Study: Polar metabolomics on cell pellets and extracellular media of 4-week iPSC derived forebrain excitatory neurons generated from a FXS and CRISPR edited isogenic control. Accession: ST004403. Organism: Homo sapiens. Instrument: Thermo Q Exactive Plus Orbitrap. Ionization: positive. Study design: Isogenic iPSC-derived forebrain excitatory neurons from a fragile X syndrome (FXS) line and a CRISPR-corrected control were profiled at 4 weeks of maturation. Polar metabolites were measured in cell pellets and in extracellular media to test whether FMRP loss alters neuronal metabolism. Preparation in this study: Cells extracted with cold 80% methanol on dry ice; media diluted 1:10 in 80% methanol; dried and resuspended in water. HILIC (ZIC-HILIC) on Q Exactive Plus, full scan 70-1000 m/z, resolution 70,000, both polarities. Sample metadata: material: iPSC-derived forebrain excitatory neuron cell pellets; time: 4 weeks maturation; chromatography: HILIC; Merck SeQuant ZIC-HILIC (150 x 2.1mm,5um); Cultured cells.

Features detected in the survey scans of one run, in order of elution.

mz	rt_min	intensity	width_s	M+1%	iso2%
380.858	10.26	1.0e5	36	-	-
706.224	10.26	8.0e4	26	-	-
278.910	10.26	7.3e4	52	-	-
290.269	10.26	5.6e4	87	-	-
158.922	10.26	5.4e4	23	-	-
405.173	10.26	4.2e4	9	-	-
358.233	10.26	4.0e4	31	-	-
265.056	10.26	3.8e4	10	-	-
200.128	10.26	3.8e4	15	-	-
311.269	10.26	3.7e4	17	-	-
300.984	10.28	1.1e5	64	-	-
322.873	10.28	5.5e4	26	-	-
436.866	10.28	5.2e4	16	-	-
156.991	10.28	5.0e4	7	-	-
159.100	10.28	5.0e4	20	-	-
243.645	10.28	4.6e4	15	-	-
226.180	10.28	4.0e4	32	-	-
114.105	10.28	3.7e4	10	-	-
192.138	10.28	3.7e4	16	-	-
379.916	10.31	7.9e4	17	-	-
240.925	10.31	4.5e4	17	-	-
326.280	10.31	4.4e4	33	-	-
336.140	10.33	2.7e5	15	-	-
313.064	10.33	1.3e5	12	-	-
484.276	10.33	1.0e5	20	-	-
281.939	10.33	4.3e4	9	-	-
200.237	10.33	4.1e4	31	-	-
258.243	10.33	3.9e4	12	-	-
212.165	10.33	3.8e4	9	-	-
291.082	10.36	2.1e5	15	-	-
262.907	10.36	1.8e5	39	-	-
290.146	10.36	1.2e5	15	-	-
262.139	10.36	9.2e4	13	-	-
154.098	10.36	7.3e4	135	-	-
383.217	10.36	4.4e4	61	-	-
297.916	10.36	4.4e4	12	-	-
259.957	10.36	4.3e4	17	-	-
185.184	10.36	4.2e4	13	-	-
746.097	10.36	3.8e4	9	-	-
278.881	10.36	3.8e4	19	-	-
223.955	10.36	3.6e4	10	-	-
87.092	10.38	9.0e5	29	-	-
132.077	10.38	7.4e5	47	-	-
382.865	10.38	4.5e4	15	-	-
123.081	10.38	3.7e4	28	-	-
137.107	10.38	3.6e4	17	-	-
123.117	10.38	3.5e4	17	-	-
203.184	10.38	3.4e4	15	-	-
175.144	10.40	3.3e5	15	-	-
205.118	10.40	1.1e5	15	-	-
205.086	10.40	5.4e4	60	-	-
117.139	10.40	3.5e4	15	-	-
323.145	10.43	3.5e5	16	12	-
129.055	10.43	5.4e4	10	-	-
212.106	10.43	5.3e4	19	-	-
221.074	10.43	4.6e4	20	-	-
285.200	10.43	4.0e4	15	-	-
340.081	10.45	1.4e5	17	-	-
238.038	10.45	1.1e5	15	-	-
645.131	10.45	9.1e4	10	-	-
313.176	10.45	5.7e4	65	-	-
127.062	10.45	5.0e4	12	-	-
217.950	10.45	4.5e4	26	-	-
170.093	10.45	4.3e4	16	-	-
290.098	10.45	4.3e4	9	-	-
377.185	10.48	5.7e4	29	-	-
209.033	10.48	4.8e4	9	-	-
337.179	10.48	3.8e4	15	-	-
206.152	10.50	1.8e5	15	24	-
657.123	10.50	1.6e5	29	34	-
215.094	10.50	4.2e4	15	-	-
84.056	10.50	3.5e4	12	-	-
281.164	10.50	3.4e4	9	-	-
206.190	10.50	3.2e4	15	-	-
87.092	10.53	9.1e5	6	-	-
74.099	10.53	7.5e4	22	-	-
170.081	10.53	3.5e4	13	-	-
103.076	10.53	3.4e4	17	-	-
621.569	10.55	1.5e5	7	-	-
444.032	10.55	9.5e4	36	-	-
710.649	10.55	9.5e4	25	-	-
204.148	10.55	7.2e4	17	-	-
185.184	10.55	5.5e4	12	-	-
82.014	10.55	4.6e4	19	-	-
156.991	10.55	3.8e4	10	-	-
241.179	10.55	3.8e4	13	-	-
332.279	10.55	3.7e4	17	-	-
710.364	10.57	2.3e5	22	-	-
827.922	10.57	2.0e5	17	110	-
162.113	10.57	1.0e5	52	-	-
170.096	10.57	6.6e4	184	-	-
679.104	10.57	5.0e4	15	-	-
244.033	10.57	4.9e4	33	-	-
150.027	10.57	3.9e4	9	-	-
166.123	10.60	5.3e4	45	-	-
122.060	10.60	4.3e4	26	-	-
710.077	10.62	3.7e5	25	-	-
248.076	10.62	1.5e5	19	-	-
621.318	10.62	1.2e5	9	-	-
212.087	10.62	7.5e4	67	-	-
398.233	10.62	4.4e4	17	-	-
135.117	10.62	4.1e4	35	-	-
328.296	10.62	3.5e4	10	-	-
173.165	10.62	3.5e4	20	-	-
709.934	10.65	3.9e5	19	-	-
188.176	10.65	3.0e5	58	13	-
621.443	10.65	2.0e5	7	-	-
277.103	10.65	1.5e5	12	-	-
709.648	10.65	1.2e5	23	-	-
209.165	10.65	6.1e4	44	-	-
302.146	10.65	4.3e4	7	-	-
108.045	10.65	3.7e4	23	-	-
163.087	10.65	2.8e4	13	-	-
669.079	10.67	3.9e5	22	40	49
710.221	10.67	3.1e5	20	-	-
828.256	10.67	2.5e5	25	-	-
828.088	10.67	2.1e5	25	68	-
484.117	10.67	1.6e5	16	-	-
651.115	10.67	1.4e5	20	-	-
733.107	10.67	9.4e4	25	-	-
257.153	10.67	7.0e4	87	-	-
70.571	10.67	6.6e4	20	-	-
270.148	10.67	6.5e4	86	-	-
691.060	10.67	5.2e4	29	-	-
284.206	10.67	4.8e4	17	-	-
81.018	10.67	4.3e4	19	-	-
709.791	10.70	3.8e5	19	-	-
710.507	10.70	1.4e5	15	-	-
308.082	10.70	8.6e4	12	-	-
306.075	10.70	6.3e4	20	-	-
198.128	10.70	5.2e4	99	-	-
259.092	10.70	4.8e4	13	-	-
179.118	10.70	3.9e4	28	-	-
263.087	10.72	2.3e5	19	-	-
190.107	10.72	1.5e5	152	-	-
309.166	10.72	8.4e4	17	-	-
657.149	10.72	7.0e4	23	-	-
188.129	10.72	5.4e4	67	-	-
200.165	10.72	3.9e4	15	-	-
206.190	10.72	3.9e4	9	-	-
187.144	10.72	3.2e4	19	-	-
280.169	10.74	1.8e5	60	-	-
245.077	10.74	1.2e5	16	-	-
711.126	10.74	1.0e5	15	-	-
828.756	10.74	7.1e4	15	-	-
755.089	10.74	6.6e4	23	-	-
105.034	10.74	4.1e4	31	-	-
175.119	10.74	3.9e4	15	-	-
201.160	10.74	3.9e4	12	-	-
132.056	10.74	3.7e4	47	-	-
164.092	10.74	3.7e4	13	-	-
222.104	10.74	3.6e4	22	-	-
160.181	10.74	3.4e4	13	-	-
249.072	10.77	4.1e5	16	-	-
164.128	10.77	2.8e5	20	-	-
271.054	10.77	7.3e4	25	-	-
827.754	10.77	7.3e4	32	-	-
178.036	10.77	4.9e4	22	-	-
103.087	10.77	4.4e4	25	-	-
83.050	10.77	4.2e4	20	-	-
285.069	10.77	4.1e4	13	-	-
358.234	10.77	3.8e4	16	-	-
340.268	10.77	3.5e4	12	-	-
234.149	10.77	3.1e4	15	-	-
183.965	10.79	5.1e4	15	-	-
145.986	10.79	4.0e4	33	-	-
142.939	10.82	8.4e4	17	-	-
311.269	10.82	5.4e4	47	-	-
182.024	10.82	3.5e4	12	-	-
168.113	10.82	3.0e4	7	-	-
484.976	10.84	4.4e5	19	11	-
74.098	10.84	1.0e5	9	-	-
188.116	10.84	7.7e4	15	-	-
528.941	10.84	7.4e4	12	-	-
530.033	10.84	6.5e4	13	-	-
164.921	10.84	5.2e4	9	-	-
269.169	10.84	4.7e4	42	-	-
137.082	10.84	4.5e4	26	-	-
215.094	10.84	4.0e4	9	-	-
200.237	10.84	3.3e4	16	-	-
502.003	10.87	2.7e5	20	18	-
547.972	10.87	1.4e5	17	26	-
506.959	10.87	1.3e5	19	-	-
375.224	10.87	6.4e4	12	-	-
159.076	10.87	4.9e4	20	-	-
529.985	10.87	4.4e4	12	-	-
285.200	10.87	4.2e4	31	-	-
221.074	10.87	4.1e4	15	-	-
389.345	10.87	3.6e4	15	-	-
215.103	10.87	3.2e4	10	-	-
115.051	10.89	3.9e4	15	-	-
232.170	10.89	3.7e4	12	-	-
236.998	10.91	9.1e4	25	-	-
128.107	10.91	8.1e4	194	-	-
94.046	10.91	6.2e4	47	-	-
278.910	10.91	4.9e4	32	-	-
316.961	10.91	3.7e4	10	-	-
167.107	10.91	3.6e4	32	-	-
259.957	10.91	3.4e4	7	-	-
297.057	10.94	5.5e4	10	-	-
258.243	10.94	4.4e4	15	-	-
113.060	10.94	4.2e4	16	-	-
84.056	10.94	4.1e4	33	-	-
104.071	10.96	6.9e5	102	-	-
174.149	10.96	4.4e4	12	-	-
170.081	10.96	4.3e4	25	-	-
150.091	10.96	4.1e4	13	-	-
198.088	10.96	3.5e4	16	-	-
160.116	10.96	3.5e4	20	-	-
144.982	10.99	7.8e5	16	-	-
99.092	10.99	1.2e5	38	-	-
180.138	10.99	4.1e4	15	-	-
398.265	10.99	4.0e4	33	-	-
123.067	10.99	3.9e4	45	-	-
212.128	10.99	3.7e4	12	-	-
314.269	11.01	4.6e4	23	-	-
212.165	11.01	4.3e4	19	-	-
192.138	11.01	4.2e4	22	-	-
203.184	11.01	3.5e4	12	-	-
205.155	11.01	3.2e4	10	-	-
172.112	11.03	5.2e4	35	-	-
168.123	11.03	4.3e4	55	-	-
133.101	11.03	4.0e4	19	-	-
297.242	11.03	3.8e4	17	-	-
284.961	11.06	5.6e4	106	-	-
96.064	11.06	3.7e4	19	-	-
458.847	11.06	3.5e4	12	-	-
135.081	11.06	3.1e4	16	-	-
111.068	11.06	3.0e4	9	-	-
228.196	11.08	7.9e4	191	-	-
149.082	11.08	5.6e4	121	-	-
212.106	11.08	5.5e4	32	-	-
127.062	11.08	4.7e4	79	-	-
357.934	11.08	4.7e4	36	-	-
209.190	11.08	4.6e4	31	-	-
297.916	11.08	4.5e4	26	-	-
240.925	11.08	4.3e4	12	-	-
122.060	11.08	4.1e4	17	-	-
298.187	11.11	4.8e5	22	14	-
278.881	11.11	6.7e4	64	-	-
268.104	11.11	6.6e4	135	-	-
233.655	11.11	5.2e4	26	-	-
280.162	11.11	4.7e4	20	-	-
185.184	11.11	4.4e4	31	-	-
214.217	11.11	4.2e4	12	-	-
250.093	11.11	3.9e4	13	-	-
129.055	11.11	3.8e4	16	-	-
115.089	11.11	3.7e4	22	-	-
285.181	11.11	3.3e4	23	-	-
262.907	11.13	2.6e5	76	-	-
379.916	11.13	8.3e4	38	-	-
529.986	11.13	6.0e4	6	-	-
137.059	11.13	4.0e4	15	-	-
74.100	11.13	3.5e4	23	-	-
627.200	11.13	3.4e4	9	-	-
380.858	11.16	6.4e4	45	-	-
173.092	11.16	6.0e4	90	-	-
179.118	11.16	4.6e4	12	-	-
254.175	11.16	4.5e4	45	-	-
389.345	11.16	4.3e4	49	-	-
173.117	11.16	3.6e4	9	-	-
216.123	11.18	3.4e4	15	-	-
153.077	11.18	3.1e4	12	-	-
113.104	11.18	3.0e4	9	-	-
483.992	11.20	1.7e5	20	-	-
218.984	11.20	1.3e5	94	-	-
314.269	11.20	4.5e4	12	-	-
156.072	11.20	4.3e4	12	-	-
232.170	11.20	3.7e4	19	-	-
261.952	11.20	3.6e4	12	-	-
300.892	11.23	1.2e5	64	-	-
201.160	11.23	5.1e4	65	-	-
103.087	11.23	4.5e4	44	-	-
184.133	11.23	4.3e4	54	-	-
505.974	11.23	4.1e4	16	-	-
287.208	11.23	4.0e4	23	-	-
365.207	11.23	3.8e4	19	-	-
185.165	11.23	3.8e4	23	-	-
229.236	11.23	3.4e4	19	-	-
322.873	11.25	8.2e4	60	-	-
356.058	11.25	7.3e4	16	-	-
382.865	11.25	6.6e4	70	-	-
182.118	11.25	4.3e4	36	-	-
206.190	11.25	4.0e4	17	-	-
155.082	11.28	1.2e5	156	-	-
158.922	11.28	7.3e4	73	-	-
220.647	11.28	5.4e4	12	-	-
239.932	11.28	4.9e4	25	-	-
107.071	11.28	3.6e4	15	-	-
183.113	11.28	3.6e4	9	-	-
203.007	11.30	3.3e5	93	-	-
303.921	11.30	9.0e4	73	-	-
206.055	11.30	5.2e4	60	-	-
167.093	11.30	3.7e4	29	-	-
192.175	11.30	3.4e4	15	-	-
172.170	11.33	7.0e4	184	-	-
171.157	11.33	2.9e4	12	-	-
178.036	11.35	4.0e4	23	-	-
135.117	11.35	3.9e4	42	-	-
217.191	11.37	3.6e4	15	-	-
272.185	11.37	3.3e4	9	-	-
128.144	11.40	5.1e4	76	-	-
136.112	11.40	3.5e4	17	-	-
83.050	11.40	3.4e4	9	-	-
214.253	11.40	3.2e4	17	-	-
369.249	11.42	4.4e5	17	-	-
286.958	11.42	5.3e4	121	-	-
214.647	11.42	4.7e4	17	-	-
209.165	11.42	4.2e4	9	-	-
167.107	11.42	4.0e4	12	-	-
195.088	11.42	3.7e4	10	-	-
185.129	11.45	1.9e5	20	-	-
234.185	11.45	6.5e4	138	-	-
275.038	11.45	6.1e4	13	-	-
116.075	11.45	5.0e4	9	-	-
75.064	11.45	4.9e4	15	-	-
197.129	11.45	4.6e4	89	-	-
271.143	11.45	4.6e4	13	-	-
113.060	11.45	4.2e4	38	-	-
159.076	11.45	3.8e4	22	-	-
164.092	11.45	3.8e4	17	-	-
173.117	11.45	3.5e4	17	-	-
163.087	11.45	3.5e4	25	-	-
99.100	11.45	3.4e4	12	-	-
610.184	11.45	3.3e4	12	-	-
70.066	11.47	6.3e5	161	-	-
74.099	11.47	7.7e4	54	-	-
344.185	11.47	7.5e4	16	-	-
108.045	11.47	4.6e4	22	-	-
196.093	11.47	4.3e4	12	-	-
275.025	11.47	4.0e4	10	-	-
446.083	11.47	3.8e4	9	-	-
123.117	11.47	3.6e4	19	-	-
200.237	11.47	3.6e4	25	-	-
177.087	11.50	1.7e5	17	-	-
424.102	11.50	1.4e5	16	-	-
177.061	11.50	8.9e4	19	-	-
121.076	11.50	6.1e4	92	-	-
195.059	11.50	4.7e4	15	-	-
306.075	11.50	4.5e4	12	-	-
216.123	11.50	4.2e4	7	-	-
168.113	11.50	4.0e4	44	-	-
144.982	11.52	8.1e5	31	-	-
354.205	11.52	1.2e5	16	-	-
370.253	11.52	7.5e4	16	-	-
166.123	11.52	5.7e4	52	-	-
228.171	11.52	5.3e4	87	-	-
181.097	11.52	5.1e4	81	-	-
340.268	11.52	4.2e4	22	-	-
212.087	11.52	4.1e4	36	-	-
357.249	11.54	6.2e5	19	18	-
116.067	11.54	4.8e4	15	-	-
183.149	11.54	3.2e4	12	-	-
179.129	11.57	3.0e5	19	20	-
101.108	11.57	7.3e4	81	-	-
147.113	11.57	6.8e4	49	-	-
71.069	11.57	6.2e4	35	-	-
152.107	11.57	5.5e4	126	-	-
173.092	11.57	5.4e4	35	-	-
106.052	11.57	4.8e4	32	-	-
131.082	11.57	4.6e4	65	-	-
217.054	11.57	4.1e4	12	-	-
116.090	11.59	7.9e4	26	-	-
94.046	11.59	4.7e4	12	-	-
126.078	11.59	3.6e4	17	-	-
142.948	11.62	6.2e5	90	-	-
180.904	11.62	1.1e5	64	-	-
400.244	11.62	6.3e4	138	-	-
406.145	11.62	4.6e4	6	-	-
84.064	11.64	4.7e4	67	-	-
235.180	11.64	4.7e4	47	-	-
189.135	11.67	5.4e5	19	8	-
137.984	11.67	6.2e4	61	-	-
117.139	11.67	4.4e4	38	-	-
133.101	11.67	4.3e4	17	-	-
230.175	11.67	3.6e4	12	-	-
297.242	11.67	3.6e4	23	-	-
358.234	11.67	3.1e4	7	-	-
259.957	11.67	2.8e4	10	-	-
213.639	11.69	6.3e4	22	-	-
205.004	11.69	5.8e4	106	-	-
184.133	11.69	4.7e4	30	-	-
582.272	11.69	4.3e4	42	-	-
209.154	11.69	3.4e4	10	-	-
193.122	11.69	3.3e4	12	-	-
223.075	11.69	3.0e4	13	-	-
183.975	11.71	1.9e5	83	-	-
178.059	11.71	1.1e5	87	-	-
161.096	11.74	9.3e4	196	-	-
297.916	11.74	4.7e4	13	-	-
205.086	11.74	4.7e4	12	-	-
388.181	11.74	4.7e4	16	-	-
330.073	11.76	6.0e4	76	-	-
204.923	11.76	4.6e4	15	-	-
81.018	11.76	3.9e4	13	-	-
153.091	11.76	3.8e4	20	-	-
74.100	11.76	3.7e4	9	-	-
271.143	11.76	3.6e4	10	-	-
132.150	11.76	3.1e4	20	-	-
161.129	11.79	3.4e5	20	-	-
